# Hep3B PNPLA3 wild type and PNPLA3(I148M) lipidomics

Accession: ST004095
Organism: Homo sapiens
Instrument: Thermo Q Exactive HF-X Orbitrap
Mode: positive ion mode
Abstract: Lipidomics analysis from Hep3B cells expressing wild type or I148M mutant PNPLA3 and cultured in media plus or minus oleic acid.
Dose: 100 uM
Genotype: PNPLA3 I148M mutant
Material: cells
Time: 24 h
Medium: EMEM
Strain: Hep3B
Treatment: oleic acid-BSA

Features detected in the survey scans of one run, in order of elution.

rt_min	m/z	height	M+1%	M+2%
18.20	1388.9599	2.3e6	91	39
18.20	843.7022	1.2e6	-	-
18.20	922.7554	1.0e6	-	-
18.20	1438.9752	7.6e5	92	-
18.20	1276.3536	7.5e5	117	-
18.21	869.6687	8.4e5	-	-
18.23	788.6761	2.9e6	57	-
18.23	762.6605	9.6e5	51	-
18.24	793.6323	7.9e5	62	-
18.26	964.7964	5.2e6	79	-
18.26	969.7528	2.6e6	61	-
18.26	945.7513	2.0e6	60	-
18.26	991.8082	1.0e6	63	-
18.26	985.7255	6.3e5	71	-
18.28	938.7805	3.8e6	76	-
18.28	943.7371	1.7e6	63	-
18.28	919.7379	1.4e6	-	-
18.29	1414.9748	7.4e6	87	41
18.29	888.7646	3.6e6	64	-
18.29	664.6613	2.8e6	-	-
18.29	646.6500	2.2e6	52	-
18.29	1397.9492	1.2e6	81	31
18.29	912.7651	1.0e6	-	-
18.29	894.7276	6.2e5	-	-
18.31	1464.9910	2.1e6	94	-
18.31	1419.9281	8.8e5	78	46
18.32	727.6209	3.6e6	50	-
18.32	696.6502	3.5e6	46	13
18.32	423.3831	2.2e6	28	-
18.32	712.6451	1.7e6	64	24
18.32	339.2894	1.5e6	17	-
18.32	688.6324	8.4e5	-	-
18.32	313.2737	5.7e5	-	-
18.34	876.7626	5.8e5	73	-
18.35	738.6607	6.2e6	50	14
18.35	652.6602	1.2e6	49	-
18.35	743.6178	9.5e5	65	-
18.37	890.7235	5.4e6	60	-
18.37	940.7402	4.5e6	61	-
18.37	575.5033	3.2e6	44	-
